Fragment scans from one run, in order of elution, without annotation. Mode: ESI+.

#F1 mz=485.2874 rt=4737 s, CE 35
[467.3253,999]|[457.2813,424]|[439.2754,233]|[425.2970,516]|[399.0003,372]|[371.3097,344]|[351.2873,250]|[347.2872,250]|[293.0725,307]|[221.1991,282]

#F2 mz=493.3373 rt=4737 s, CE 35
[484.2570,634]|[475.3529,999]|[462.1828,159]|[449.2076,191]|[435.3667,233]|[433.4684,137]|[373.2572,278]|[329.2426,170]|[279.1222,201]|[214.1851,137]

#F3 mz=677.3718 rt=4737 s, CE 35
[516.3876,119]|[515.3909,999]|[365.2371,53]|[347.1526,33]

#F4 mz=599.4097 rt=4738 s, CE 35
[581.6447,565]|[580.9876,89]|[563.5591,153]|[507.9992,84]|[507.3946,709]|[441.4666,88]|[427.4366,165]|[391.3494,280]|[281.2987,106]|[221.1664,999]

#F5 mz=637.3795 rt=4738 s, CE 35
[620.3644,37]|[506.4971,39]|[476.4120,146]|[475.3235,133]|[458.2974,502]|[457.2863,485]|[440.1121,87]|[439.2374,59]|[313.2856,999]|[301.1432,47]

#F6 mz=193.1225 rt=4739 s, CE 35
[175.0316,427]|[165.0227,60]|[149.0178,42]|[147.0347,999]|[136.9900,190]|[123.0491,49]|[105.0588,96]

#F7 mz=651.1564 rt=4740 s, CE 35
[565.1166,55]|[519.1889,659]|[475.0482,51]|[433.1966,57]|[271.1229,999]

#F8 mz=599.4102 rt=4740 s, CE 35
[581.4863,797]|[563.4658,187]|[525.4423,122]|[507.5135,862]|[427.3298,114]|[419.3965,127]|[391.2571,159]|[299.2746,150]|[247.0787,107]|[221.1326,999]

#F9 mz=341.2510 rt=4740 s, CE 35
[323.2713,999]|[247.3129,64]|[243.2290,31]|[149.1265,42]|[147.0442,31]|[135.0868,36]|[121.0274,32]

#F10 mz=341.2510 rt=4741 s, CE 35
[325.3787,915]|[307.3058,36]|[283.2669,999]

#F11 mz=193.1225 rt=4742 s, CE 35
[174.9999,421]|[165.0529,57]|[149.0744,43]|[146.9938,999]|[137.0138,193]|[123.0415,51]|[104.9995,96]

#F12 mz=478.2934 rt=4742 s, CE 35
[460.2463,999]|[337.3595,920]|[245.2543,36]

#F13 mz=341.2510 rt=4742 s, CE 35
[323.3415,999]|[305.3603,31]|[299.1912,35]|[247.2887,52]|[149.0246,30]|[135.1193,46]|[120.9130,34]

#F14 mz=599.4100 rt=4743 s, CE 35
[581.4933,735]|[563.5031,76]|[507.4440,742]|[427.4473,156]|[391.4179,272]|[365.3725,74]|[299.2383,78]|[221.1606,999]|[209.1057,90]|[202.9788,73]

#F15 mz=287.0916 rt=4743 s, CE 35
[202.9435,999]

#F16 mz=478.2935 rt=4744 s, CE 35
[460.2114,999]|[417.2480,37]|[337.2905,851]|[263.2871,34]

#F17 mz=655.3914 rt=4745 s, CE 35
[641.7709,166]|[637.5692,999]|[636.6214,272]|[611.4645,206]|[609.5146,263]|[440.7113,224]|[419.3605,124]|[352.1791,131]|[331.7008,123]|[201.0963,124]

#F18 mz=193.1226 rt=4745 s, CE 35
[175.0240,428]|[165.0745,61]|[149.0932,41]|[147.0046,999]|[137.0330,179]|[123.0112,53]|[105.0249,95]

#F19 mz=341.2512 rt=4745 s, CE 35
[323.2721,999]|[149.0730,43]|[135.1753,35]|[121.0123,32]

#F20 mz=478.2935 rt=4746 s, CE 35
[461.2814,573]|[460.2721,999]|[417.2793,53]|[338.3787,444]|[337.2923,789]|[263.2462,56]

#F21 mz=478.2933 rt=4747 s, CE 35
[460.2199,999]|[417.0858,41]|[337.3818,740]|[263.3314,34]

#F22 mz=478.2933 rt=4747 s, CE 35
[461.3464,393]|[460.2485,999]|[417.1100,36]|[338.3365,283]|[337.3276,732]|[263.3187,33]

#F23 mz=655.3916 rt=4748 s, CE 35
[645.9201,159]|[637.6270,539]|[636.7307,999]|[613.2807,355]|[609.1638,228]|[573.3784,157]|[520.3481,214]|[407.0004,177]|[335.9297,150]|[324.0825,141]

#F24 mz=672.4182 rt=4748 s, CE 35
[662.7831,275]|[654.7989,999]|[641.5374,256]|[639.9301,222]|[635.1193,355]|[614.3878,176]|[611.3496,164]|[598.0724,199]|[472.1207,164]|[401.1837,199]

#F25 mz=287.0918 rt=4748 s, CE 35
[202.9886,999]|[202.1571,57]

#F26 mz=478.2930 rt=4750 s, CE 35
[461.2865,219]|[460.2573,999]|[417.2239,49]|[337.3627,715]|[263.2341,34]

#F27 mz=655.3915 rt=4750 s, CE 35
[646.5141,338]|[637.4157,708]|[636.5433,999]|[631.8682,291]|[624.1578,161]|[609.6164,137]|[443.4720,116]|[431.5192,115]|[379.0540,115]|[225.1149,110]

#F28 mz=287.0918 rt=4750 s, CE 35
[203.0111,999]|[202.1364,49]|[201.0098,30]

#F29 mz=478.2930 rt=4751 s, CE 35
[462.3177,586]|[461.2922,999]|[460.6873,130]|[419.3599,33]|[418.2840,50]|[339.3559,268]|[338.3857,781]

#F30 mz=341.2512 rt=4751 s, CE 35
[325.2850,999]|[307.2422,49]|[283.2829,729]

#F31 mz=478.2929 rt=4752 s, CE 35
[462.3317,460]|[461.2424,999]|[418.2940,37]|[339.4143,268]|[338.3375,597]|[337.3108,144]

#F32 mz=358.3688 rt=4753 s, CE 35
[348.9987,132]|[314.3684,999]|[265.8877,34]|[106.0123,509]|[101.9050,178]

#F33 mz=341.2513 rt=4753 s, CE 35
[325.1991,999]|[283.3114,410]

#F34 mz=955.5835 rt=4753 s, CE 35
[937.8753,131]|[937.0711,227]|[876.1920,174]|[852.7900,142]|[711.7144,110]|[631.2716,235]|[496.3728,142]|[478.3001,999]|[474.5243,99]|[337.3014,110]

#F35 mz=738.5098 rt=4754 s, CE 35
[597.5071,999]

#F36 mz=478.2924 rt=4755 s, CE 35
[462.2545,282]|[461.2339,999]|[338.3450,654]

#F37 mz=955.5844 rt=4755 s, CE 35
[911.6157,182]|[894.8163,199]|[893.4545,125]|[883.1451,71]|[881.1778,89]|[697.8895,74]|[478.2595,999]

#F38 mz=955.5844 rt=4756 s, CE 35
[897.7757,38]|[888.6377,136]|[881.0818,43]|[776.2426,35]|[717.0834,58]|[478.2010,999]|[460.6747,38]

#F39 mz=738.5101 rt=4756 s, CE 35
[720.3950,55]|[597.5881,999]

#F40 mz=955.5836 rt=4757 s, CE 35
[937.2695,105]|[936.4598,106]|[841.5895,74]|[807.3055,80]|[759.1534,106]|[569.5278,80]|[478.3147,999]|[477.4619,89]

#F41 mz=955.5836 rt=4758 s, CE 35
[937.8355,102]|[479.3333,89]|[478.2719,999]|[460.2024,123]|[337.1936,59]

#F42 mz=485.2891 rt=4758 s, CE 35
[476.9820,120]|[467.7886,61]|[467.1686,999]|[461.4710,318]|[449.4293,270]|[369.2758,98]|[317.0742,63]|[297.3642,68]|[200.9380,83]|[166.9558,63]

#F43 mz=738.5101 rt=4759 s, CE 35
[597.5881,999]

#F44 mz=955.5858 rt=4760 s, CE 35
[479.1715,131]|[478.2409,999]|[460.2819,203]|[337.4010,170]

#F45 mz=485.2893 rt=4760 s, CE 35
[475.7104,78]|[467.2389,999]|[462.7042,78]|[457.2466,87]|[453.8759,81]|[449.4222,164]|[389.1750,116]|[355.2615,64]|[273.1829,68]|[213.2377,63]

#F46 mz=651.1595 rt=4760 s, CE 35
[565.1306,57]|[519.1556,772]|[475.1720,42]|[433.1884,52]|[271.0743,999]

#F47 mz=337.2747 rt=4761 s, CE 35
[319.3979,999]|[177.1432,186]|[175.1736,225]|[163.0932,259]|[149.1352,236]|[147.0569,176]|[135.0546,347]|[120.9669,312]|[119.0209,220]|[107.0174,201]

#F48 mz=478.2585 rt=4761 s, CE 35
[460.2356,999]|[417.1585,47]|[337.3191,778]|[263.3243,50]

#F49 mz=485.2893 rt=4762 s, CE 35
[475.9770,102]|[473.7513,90]|[467.2500,999]|[464.3200,102]|[449.4250,819]|[443.9054,100]|[393.3709,274]|[354.1812,86]|[287.0486,107]|[181.1470,95]

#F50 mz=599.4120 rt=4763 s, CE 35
[581.4306,999]|[563.4295,110]|[507.4820,851]|[441.3665,114]|[419.2416,131]|[391.3888,194]|[299.2873,172]|[281.3152,118]|[233.2342,126]|[221.1989,952]

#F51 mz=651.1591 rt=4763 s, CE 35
[565.1402,69]|[519.1445,579]|[475.0473,31]|[433.0653,52]|[271.0755,999]

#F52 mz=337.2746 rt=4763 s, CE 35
[319.3734,999]|[277.2555,217]|[263.2743,255]|[249.2460,226]|[177.1495,200]|[175.1509,227]|[149.0602,247]|[147.0873,203]|[135.0459,395]|[121.0301,392]

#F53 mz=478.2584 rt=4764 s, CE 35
[460.2516,999]|[417.2447,51]|[337.3127,790]|[263.3269,41]

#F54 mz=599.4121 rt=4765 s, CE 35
[581.5089,580]|[563.5999,81]|[507.4778,737]|[441.4927,77]|[427.4239,193]|[391.3506,281]|[365.3942,108]|[299.2761,101]|[221.1338,999]|[209.0490,78]

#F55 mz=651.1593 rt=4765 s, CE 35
[565.1177,36]|[519.1799,662]|[475.1497,31]|[433.1376,46]|[271.0853,999]

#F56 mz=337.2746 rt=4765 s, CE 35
[319.3370,999]|[277.2459,177]|[177.0558,153]|[175.1521,198]|[149.0912,193]|[147.0258,169]|[135.1093,297]|[121.0891,325]|[118.9170,148]|[106.9995,163]

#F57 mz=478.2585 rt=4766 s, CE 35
[460.2104,999]|[417.1536,51]|[337.3364,762]|[263.3221,40]

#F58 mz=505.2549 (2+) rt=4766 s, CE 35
[947.4153,69]|[532.1888,999]|[531.1754,163]|[495.9467,132]|[487.4813,81]|[478.2949,421]|[471.3663,282]|[470.7372,79]|[460.2893,90]|[301.1175,253]

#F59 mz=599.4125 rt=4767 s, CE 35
[581.4372,842]|[563.5789,187]|[507.4606,852]|[427.3555,196]|[419.3145,222]|[391.3570,341]|[365.3530,207]|[299.1380,199]|[221.1130,999]|[203.1828,156]

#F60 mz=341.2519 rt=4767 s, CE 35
[323.2638,999]|[247.2898,65]|[149.0558,38]|[135.0913,37]

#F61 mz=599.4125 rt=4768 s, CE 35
[582.5009,707]|[581.3467,388]|[564.5529,175]|[508.5130,473]|[507.5504,345]|[392.3749,367]|[391.3999,229]|[222.1680,473]|[221.1790,999]|[209.0745,144]

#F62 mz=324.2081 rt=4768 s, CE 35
[268.1334,999]|[212.1252,35]

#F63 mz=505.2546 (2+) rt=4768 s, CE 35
[532.2639,727]|[531.5861,109]|[495.8470,55]|[487.4884,197]|[486.4661,47]|[478.2509,507]|[471.3532,337]|[469.5257,53]|[460.3308,128]|[301.1645,999]

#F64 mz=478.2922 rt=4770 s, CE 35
[460.2648,999]|[417.1537,54]|[337.3638,787]|[263.2827,45]

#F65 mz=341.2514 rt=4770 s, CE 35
[323.3065,999]|[247.2926,56]|[135.1447,41]|[121.0301,34]

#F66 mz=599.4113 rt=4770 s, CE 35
[582.4134,842]|[581.4633,627]|[508.4405,681]|[507.4213,595]|[428.4632,218]|[419.3923,320]|[392.4656,353]|[391.3624,441]|[222.1608,373]|[221.1559,999]

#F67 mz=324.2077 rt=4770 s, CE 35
[268.1343,999]|[212.0287,34]

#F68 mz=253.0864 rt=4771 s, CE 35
[238.1522,269]|[235.1423,539]|[225.1773,539]|[224.1100,993]|[210.9438,83]|[197.0810,249]|[196.0113,71]|[169.0975,76]|[151.0220,999]|[128.9089,78]

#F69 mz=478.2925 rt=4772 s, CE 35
[460.2210,999]|[417.1550,47]|[263.2599,42]

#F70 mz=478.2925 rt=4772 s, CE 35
[461.2149,58]|[460.2614,999]|[417.1514,48]|[337.3622,703]|[263.2432,31]

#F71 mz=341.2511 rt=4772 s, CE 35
[323.2752,999]|[247.2563,39]|[135.0003,40]|[121.0462,39]

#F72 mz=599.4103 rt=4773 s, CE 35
[582.5214,535]|[581.4488,289]|[563.4567,119]|[508.4390,285]|[507.4330,325]|[427.4705,103]|[392.3607,154]|[391.4375,293]|[222.1022,359]|[221.1605,999]

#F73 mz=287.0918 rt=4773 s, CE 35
[203.0119,999]|[202.1609,59]

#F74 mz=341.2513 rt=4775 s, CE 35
[325.2995,999]|[307.1591,43]

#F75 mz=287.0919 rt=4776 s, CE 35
[202.9995,999]|[202.1281,45]|[200.9877,33]

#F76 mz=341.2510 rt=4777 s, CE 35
[325.2743,999]|[307.3174,36]

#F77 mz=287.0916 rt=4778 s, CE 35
[202.9963,999]|[202.1703,56]|[201.0133,32]

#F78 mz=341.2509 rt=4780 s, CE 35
[325.2845,999]

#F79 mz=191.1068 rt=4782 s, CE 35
[172.9635,999]|[146.9964,41]|[145.0347,68]|[104.9790,74]|[90.9018,79]

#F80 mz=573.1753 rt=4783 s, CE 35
[555.5608,112]|[489.1467,50]|[299.1459,41]|[287.1729,999]|[269.0723,68]|[215.0974,43]|[203.0559,358]|[202.1454,74]

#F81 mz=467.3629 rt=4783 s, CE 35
[459.0222,202]|[449.3510,999]|[426.1432,505]|[411.2991,223]|[371.3292,162]|[365.1754,141]|[357.2564,152]|[340.8033,245]|[234.2980,646]|[195.0550,227]

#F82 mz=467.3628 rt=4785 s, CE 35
[458.1780,127]|[449.2335,437]|[407.3099,95]|[325.7370,88]|[307.1168,88]|[295.0937,88]|[259.0136,75]|[243.8681,88]|[234.2286,999]|[206.8629,122]

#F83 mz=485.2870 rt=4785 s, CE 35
[467.0396,999]|[444.4927,295]|[439.3813,281]|[438.0595,343]|[426.1342,322]|[407.4550,509]|[400.4494,275]|[365.2396,283]|[358.8230,344]|[295.2122,302]

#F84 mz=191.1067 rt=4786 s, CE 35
[172.9725,999]|[146.9981,37]|[145.1077,76]|[105.0022,82]|[90.8972,71]

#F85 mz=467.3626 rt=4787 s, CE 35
[459.0211,154]|[458.0014,134]|[449.4665,317]|[426.2064,212]|[413.2625,220]|[393.3941,83]|[373.0965,98]|[353.9704,108]|[234.2754,999]|[137.1017,138]

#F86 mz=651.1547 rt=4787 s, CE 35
[565.0790,64]|[519.1275,679]|[433.0513,66]|[271.0208,999]

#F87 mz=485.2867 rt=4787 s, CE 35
[466.4169,999]|[462.4474,617]|[444.2963,779]|[424.7812,653]|[417.1823,952]|[413.5080,864]|[411.2035,664]|[393.6883,419]|[381.1527,421]|[325.3760,452]

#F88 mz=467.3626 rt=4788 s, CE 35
[459.1444,509]|[451.3076,422]|[450.2140,999]|[437.4438,185]|[425.4043,185]|[408.5036,228]|[395.0826,171]|[235.2785,936]|[234.2411,436]|[196.0939,257]

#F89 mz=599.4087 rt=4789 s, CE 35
[581.4633,813]|[563.2712,226]|[507.3751,692]|[427.4301,235]|[391.2854,566]|[373.3613,180]|[365.0930,108]|[299.1364,141]|[247.2815,127]|[221.1683,999]

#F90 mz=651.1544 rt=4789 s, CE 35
[565.0295,64]|[519.2070,673]|[433.1959,43]|[271.0848,999]

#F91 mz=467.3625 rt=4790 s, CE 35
[458.7655,192]|[450.1844,575]|[447.2659,116]|[437.0911,189]|[426.8127,138]|[419.4563,148]|[385.7456,127]|[281.2154,200]|[235.1577,712]|[234.1990,999]

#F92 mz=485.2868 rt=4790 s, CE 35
[467.4278,999]|[456.6551,287]|[454.8462,256]|[417.2817,260]|[411.1857,307]|[391.2125,243]|[381.0543,211]|[367.8520,456]|[359.1337,194]|[319.2888,277]

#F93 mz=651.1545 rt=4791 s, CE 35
[565.1669,60]|[519.1576,622]|[475.2198,35]|[433.1342,45]|[271.0650,999]

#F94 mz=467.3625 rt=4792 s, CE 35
[460.1065,117]|[450.5025,118]|[424.3986,176]|[423.1396,136]|[393.3228,132]|[370.8984,139]|[340.3950,154]|[320.3728,132]|[235.2866,999]|[234.2566,860]

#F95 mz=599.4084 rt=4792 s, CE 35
[581.4255,850]|[563.5317,175]|[533.6123,107]|[507.4290,999]|[419.3000,113]|[391.3595,227]|[365.1725,109]|[299.1929,229]|[271.2431,173]|[221.1008,916]

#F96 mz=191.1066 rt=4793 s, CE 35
[173.0190,999]|[147.0830,48]|[145.0075,76]|[104.9516,89]|[90.8754,75]

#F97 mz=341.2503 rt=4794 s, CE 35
[323.3448,999]|[247.2268,47]|[135.0657,39]|[121.0247,32]

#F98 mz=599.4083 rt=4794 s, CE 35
[581.6387,569]|[581.0220,192]|[563.3858,103]|[533.5456,131]|[507.4353,999]|[427.4459,162]|[391.3969,160]|[377.2022,109]|[281.3438,120]|[221.1810,552]

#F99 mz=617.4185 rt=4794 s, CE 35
[599.3451,796]|[598.4885,390]|[581.2971,349]|[577.9363,125]|[542.0850,130]|[425.3114,999]|[407.2897,142]|[397.2337,192]|[357.1993,475]|[339.3522,173]

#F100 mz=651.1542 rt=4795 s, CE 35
[634.3337,87]|[633.4580,60]|[566.3341,44]|[565.2554,44]|[520.1819,455]|[519.1868,466]|[433.0459,43]|[272.1996,436]|[271.0653,999]

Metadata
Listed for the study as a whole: Petroselinum crispum, blank sample
Instrument: LTQ-FT (Thermo Fisher Scientific)
Sample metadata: cultivar: Paramount; organism: Petroselinum crispum; treatment: cultivation shelf grown, 34S labeled; tissue: shoot
Title: LC-MS analysis of parsley
Repository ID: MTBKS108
